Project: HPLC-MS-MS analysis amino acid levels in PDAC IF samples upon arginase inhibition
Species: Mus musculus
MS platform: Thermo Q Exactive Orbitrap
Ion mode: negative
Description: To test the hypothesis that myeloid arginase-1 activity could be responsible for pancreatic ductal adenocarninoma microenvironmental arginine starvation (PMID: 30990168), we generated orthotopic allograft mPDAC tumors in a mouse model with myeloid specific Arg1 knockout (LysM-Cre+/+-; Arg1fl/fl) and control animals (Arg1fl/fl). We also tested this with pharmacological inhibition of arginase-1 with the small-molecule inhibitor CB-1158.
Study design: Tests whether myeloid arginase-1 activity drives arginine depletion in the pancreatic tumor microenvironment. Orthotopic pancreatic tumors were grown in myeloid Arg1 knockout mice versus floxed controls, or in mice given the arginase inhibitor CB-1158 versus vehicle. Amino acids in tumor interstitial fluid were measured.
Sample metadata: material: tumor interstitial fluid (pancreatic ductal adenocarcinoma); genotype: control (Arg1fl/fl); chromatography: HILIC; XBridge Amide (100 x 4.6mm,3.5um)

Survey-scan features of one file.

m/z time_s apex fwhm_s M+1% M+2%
129.0194 494 2.4e7 11 5 1
85.0299 494 5.6e6 11 3 -
167.0211 496 1.5e7 9 5 -
161.0456 496 8.7e6 11 5 1
269.0876 496 2.0e6 11 11 3
125.0179 496 1.6e6 11 5 -
145.0142 496 1.1e6 10 6 -
182.0320 496 9.6e5 10 5 -
115.0036 496 8.1e5 4 11 -
215.0328 497 3.7e7 11 6 31
179.0562 497 3.2e7 11 6 1
239.0771 497 7.3e6 11 9 1
119.0349 497 6.7e6 22 4 1
101.0243 497 6.3e6 14 4 1
191.0198 497 5.0e6 16 6 1
113.0244 497 4.3e6 11 4 -
71.0139 497 3.7e6 10 4 -
143.0350 497 3.1e6 11 6 -
60.0171 497 2.9e6 27 2 -
87.0090 497 2.1e6 12 - -
61.9882 497 1.4e6 34 - -
367.1055 497 1.2e6 11 15 -
225.0615 497 1.2e6 11 8 -
165.0404 497 1.0e6 18 - -
242.0517 497 7.0e5 13 6 -
89.0247 499 1.1e8 6 - -
73.0296 500 3.0e6 6 - -
115.0037 500 2.4e6 7 4 3
65.0144 500 9.7e5 43 - -
99.0086 500 8.9e5 6 - -
103.0036 503 8.0e5 20 - -
73.0296 506 6.5e6 7 3 -
99.0086 506 1.4e6 6 4 -
127.0013 506 7.8e5 24 - -
117.0193 507 8.9e7 13 4 1
88.0407 507 6.4e6 4 - -
88.0407 510 2.8e7 4 4 -
108.0124 510 1.3e6 10 - -
174.0408 512 6.0e6 8 6 1
195.0510 513 1.6e7 21 6 1
147.0299 513 1.1e7 10 5 1
130.0510 513 3.2e6 11 4 -
220.1189 513 8.7e5 11 9 -
226.9963 513 8.3e5 11 7 34
61.9882 514 1.5e6 9 - -
165.0193 514 6.6e5 36 10 -
89.0246 516 8.2e7 30 3 -
88.0407 516 4.2e7 7 3 -
92.0476 516 8.4e6 14 - -
60.0171 516 2.6e6 6 - -
130.0622 517 1.1e7 11 3 2
85.0298 517 1.3e6 6 - -
134.0175 517 7.1e5 4 - -
118.0510 519 3.1e7 14 4 -
123.0614 519 2.4e7 13 - -
112.0516 519 9.5e5 11 - -
122.0581 519 7.0e5 11 - -
74.0249 520 3.1e6 9 - -
60.0170 520 2.7e6 7 - -
387.1652 520 6.6e5 9 9 -
173.0091 522 2.1e7 10 6 1
129.0194 522 1.3e7 10 5 1
90.0279 522 2.4e6 7 - -
111.0087 522 1.7e6 10 5 -
88.0406 523 2.2e7 9 - -
316.1168 523 1.1e7 11 9 2
85.0298 523 2.8e6 7 4 -
242.0798 523 2.2e6 11 9 -
292.0722 523 6.6e5 13 10 36
74.0248 525 1.2e7 6 - -
60.0171 525 2.5e6 6 - -
403.1490 525 1.8e6 7 16 3
146.0459 526 9.4e7 10 7 1
128.0354 526 1.7e7 13 3 -
152.0596 526 1.4e7 10 - -
102.0559 527 1.6e6 10 - -
65.0144 527 1.2e6 43 - -
133.0090 527 1.1e6 16 - -
133.0098 527 1.0e6 22 - -
71.0139 529 1.1e6 21 3 -
133.0142 530 1.4e8 20 5 1
115.0037 530 7.8e6 20 4 1
77.0286 530 3.7e6 14 - -
145.0619 533 3.6e7 12 5 1
132.0303 533 3.6e7 10 4 1
137.0406 533 1.1e7 10 - -
127.0514 533 4.6e6 12 4 -
160.0615 533 2.1e6 10 6 -
74.0248 535 1.8e7 7 - -
214.0486 535 8.9e6 12 5 1
346.0560 535 1.1e6 14 12 -
112.0516 535 9.0e5 22 - -
104.0352 539 6.7e6 7 - -
88.0407 539 5.2e6 9 5 -
77.0287 540 1.4e6 14 - -
88.0407 542 4.8e6 4 - -
60.0170 542 2.9e6 20 1 -
90.0278 542 2.3e6 6 - -
171.0065 542 2.0e6 13 3 7
168.9908 542 1.4e6 12 3 -
96.9695 542 1.1e6 12 - -
117.0193 542 1.0e6 7 - -
179.1052 543 3.7e7 13 1 -
154.0622 543 1.1e7 9 6 -
131.0463 543 7.1e6 13 4 -
359.2179 543 1.2e6 10 - -
178.1019 543 1.2e6 13 - -
136.0994 545 1.8e7 13 - -
108.0424 545 1.1e7 12 0 1
174.0885 545 2.9e6 13 6 -
131.0826 545 1.5e6 12 5 -
123.0614 545 1.3e6 7 - -
377.0860 545 6.8e5 9 12 32
89.0247 546 6.7e7 9 0 -
163.0735 546 1.8e7 12 - -
142.9752 546 1.4e6 6 - -
277.0821 546 1.1e6 12 - -
162.0701 546 6.9e5 10 - -
65.0144 548 1.1e6 12 - -
90.0278 549 2.1e6 26 - -
341.1092 550 1.6e6 13 13 3
119.0170 550 1.3e6 12 4 4
179.0383 550 1.3e6 12 4 3
401.1304 552 1.3e6 15 17 -
283.2642 552 1.2e6 305 - -
161.0455 552 1.2e6 16 - -
88.0406 553 3.0e6 9 - -
157.9941 555 5.2e6 9 - -
89.0247 556 4.8e7 20 - -
88.0407 556 3.2e6 21 - -
187.0015 556 1.6e6 19 5 7
132.9464 556 1.3e6 16 - -
60.0170 558 3.1e6 10 - -
156.9855 558 6.8e5 17 - -
450.9222 559 2.0e6 12 11 27
352.9452 561 6.0e6 12 9 19
142.9752 561 5.2e6 19 - -
61.0181 561 1.8e6 10 - -
156.9909 562 1.4e8 19 4 7
254.9678 562 5.7e6 15 6 13
130.0874 562 3.4e6 42 - -
116.0717 562 2.7e6 52 - -
434.9484 563 3.0e6 9 11 23
336.9711 565 7.6e6 10 9 14
238.9939 566 1.1e7 14 5 7
61.0179 566 2.1e6 28 - -
418.9743 568 5.6e6 11 9 14
65.0144 568 1.1e6 61 - -
255.2329 568 8.2e5 303 22 -
141.0169 569 4.2e8 9 - -
239.0771 569 3.6e6 16 8 -
179.0562 569 2.8e6 14 5 -
306.9813 569 8.5e5 16 - -
320.9972 571 2.0e7 17 9 6
60.0170 571 3.7e6 13 - -
116.9725 571 2.8e6 44 - -
388.9847 571 7.2e5 17 8 -
127.0013 572 1.7e7 49 - -
403.0004 572 1.3e7 17 11 7
485.0031 572 6.6e6 21 14 8
171.0275 572 4.1e6 49 - -
118.9695 572 1.0e6 56 - -
89.0247 573 2.5e7 10 - -
140.9728 573 1.2e6 11 - -
141.0072 575 8.0e5 37 - -
140.9707 576 1.4e6 6 - -
124.0016 576 6.7e5 48 - -
209.0043 578 2.3e6 42 8 -
141.0610 578 1.2e6 7 - -
141.0371 578 8.5e5 20 - -
141.0169 580 5.1e8 31 4 1
223.0199 580 7.2e7 42 6 1
305.0231 580 6.9e7 39 8 -
387.0264 580 4.2e7 36 10 2
469.0293 580 1.6e7 33 14 3
291.0073 580 3.0e6 36 10 -
373.0108 580 1.8e6 35 11 -
455.0137 580 1.0e6 35 - -
141.0243 583 1.4e6 46 - -
140.6676 585 1.1e6 5 26 -
141.3691 585 8.4e5 10 - -
141.1926 586 1.1e6 35 - -
307.0274 586 1.1e6 39 - -
140.8403 586 9.3e5 20 - -
141.0625 587 1.5e6 21 - -
61.0182 589 1.6e6 10 - -
140.9977 590 7.7e5 29 - -
141.0114 592 3.9e6 35 4 -
60.0171 592 3.2e6 6 - -
141.0358 592 1.0e6 14 - -
141.0259 592 8.8e5 36 - -
89.0246 593 2.3e7 11 - -
60.0170 594 3.6e6 27 - -
141.0625 599 1.3e6 23 - -
60.0170 601 3.7e6 21 - -
141.0124 601 2.8e6 21 - -
61.0180 601 2.0e6 4 - -
141.0604 601 6.7e5 10 - -
345.0158 603 8.3e5 39 11 -
141.0215 604 2.5e6 48 - -
263.0123 606 7.5e5 43 8 -
89.0246 607 2.4e7 14 - -
140.9726 607 1.1e6 21 - -
89.0247 611 2.3e7 7 - -
130.0874 617 2.8e6 23 - -
61.0179 617 2.0e6 20 - -
417.3225 617 1.2e6 219 28 -
60.0171 618 3.1e6 6 - -
89.0247 620 2.3e7 4 - -
119.0170 621 3.0e6 14 3 5
179.0382 621 2.8e6 17 5 3
88.0407 623 1.6e6 35 3 -
221.0307 623 1.2e6 7 - -
60.0171 627 2.7e6 7 - -
61.9882 628 1.8e6 9 - -
89.0247 631 2.7e7 12 - -
130.0874 631 2.6e6 13 - -
116.0717 631 1.9e6 7 - -
140.0120 631 1.3e6 26 - -
96.9695 631 1.1e6 7 - -
96.9696 637 1.4e6 6 - -
140.0120 637 1.3e6 6 - -
137.1046 637 9.6e5 9 - -
61.9882 640 2.0e6 15 - -
61.0180 640 1.8e6 50 - -
140.0120 642 1.1e6 9 - -
89.0247 643 2.7e7 8 - -
137.1046 646 8.7e5 6 - -
61.9883 648 1.8e6 11 - -
116.0717 651 1.9e6 20 - -
89.0247 652 2.9e7 14 3 -
242.0799 652 1.0e6 56 8 -
88.0407 654 1.6e6 12 - -
137.1046 656 9.0e5 11 - -
60.0171 657 2.3e6 8 1 -
65.0145 657 1.1e6 45 - -
61.9883 660 2.3e6 15 - -
96.9696 660 1.6e6 44 - -
90.0278 662 9.8e5 15 - -
114.0561 662 8.6e5 55 - -
137.1046 663 8.4e5 14 - -
88.0407 665 1.5e6 15 3 -
130.0874 666 2.7e6 161 - -
60.0171 668 2.3e6 14 - -
89.0247 669 2.7e7 6 - -
61.9883 672 2.6e6 30 - -
89.0247 678 2.6e7 18 3 -
88.0407 681 1.5e6 12 - -
137.1046 681 8.8e5 60 - -
98.9718 692 9.4e5 61 - -
61.9883 698 3.0e6 32 - -
90.0280 700 8.1e5 9 - -
133.0143 703 3.8e6 116 4 1
60.0172 704 2.3e6 10 - -
138.0935 709 5.8e7 26 0 -
131.0827 709 3.8e6 25 4 -
137.0903 710 2.1e6 26 - -
89.0247 715 2.7e7 30 - -
60.0171 715 2.6e6 7 - -
61.0180 715 1.7e6 13 - -
60.0171 721 2.5e6 12 2 -
88.0407 721 1.4e6 27 - -
116.0717 722 1.8e6 31 - -
61.0180 723 1.8e6 46 - -
90.0279 723 9.2e5 10 - -
145.0983 728 7.7e6 29 5 -
153.1125 728 3.1e6 29 - -
89.0247 729 2.8e7 19 3 -
183.1127 729 2.3e6 31 - -
60.0171 731 2.4e6 16 - -
88.0407 734 1.4e6 22 - -
114.0561 734 8.1e5 108 - -
60.0171 738 2.3e6 4 - -
65.0145 743 1.0e6 43 - -
89.0247 746 2.6e7 9 - -
98.9718 746 7.2e5 37 - -
88.0407 747 1.4e6 21 - -
96.9696 749 1.6e6 23 - -
61.9883 750 2.3e6 12 - -
116.0717 751 1.7e6 8 - -
116.0717 756 1.7e6 10 - -
88.0407 765 1.3e6 26 - -
137.1046 766 6.9e5 14 - -
88.0407 768 1.2e6 6 - -
90.0279 770 8.7e5 12 - -
60.0171 772 1.9e6 6 2 -
116.0717 780 1.7e6 35 - -
60.0171 782 2.2e6 8 - -
137.1046 782 6.9e5 12 - -
61.9883 783 3.0e6 17 - -
89.0247 785 2.7e7 26 3 -
90.0278 785 9.1e5 17 - -
88.0407 795 1.3e6 14 - -
61.9883 801 2.9e6 8 - -
61.9883 804 2.8e6 14 - -
60.0171 806 1.9e6 6 2 -
121.0295 808 7.1e5 23 - -
89.0247 817 3.1e7 18 - -
90.0278 824 1.1e6 11 - -
60.0171 827 2.2e6 37 2 -
61.9882 830 3.1e6 5 - -
89.0247 832 3.2e7 21 - -
96.9696 832 1.7e6 37 - -
90.0279 837 1.1e6 8 - -
121.0298 837 7.0e5 11 - -
121.0295 840 7.2e5 9 - -
60.0171 843 2.1e6 8 - -
88.0407 844 1.0e6 58 - -
89.0247 846 3.1e7 6 - -
87.0091 846 6.9e5 21 - -
89.0247 850 3.1e7 15 - -
89.0247 854 3.0e7 8 - -
89.0246 858 3.2e7 5 - -
121.0295 858 7.9e5 9 - -
96.9696 867 1.8e6 15 - -
87.0091 869 7.8e5 15 - -
89.0247 870 3.3e7 8 4 -
61.9883 870 3.4e6 6 - -
89.0247 872 3.4e7 15 3 -
87.0091 882 8.7e5 14 - -
121.0295 882 7.8e5 26 - -
103.0400 882 6.9e5 32 - -
89.0247 886 3.1e7 6 - -
60.0171 886 1.9e6 6 - -
103.0400 887 6.7e5 8 - -
87.0091 892 8.4e5 11 - -
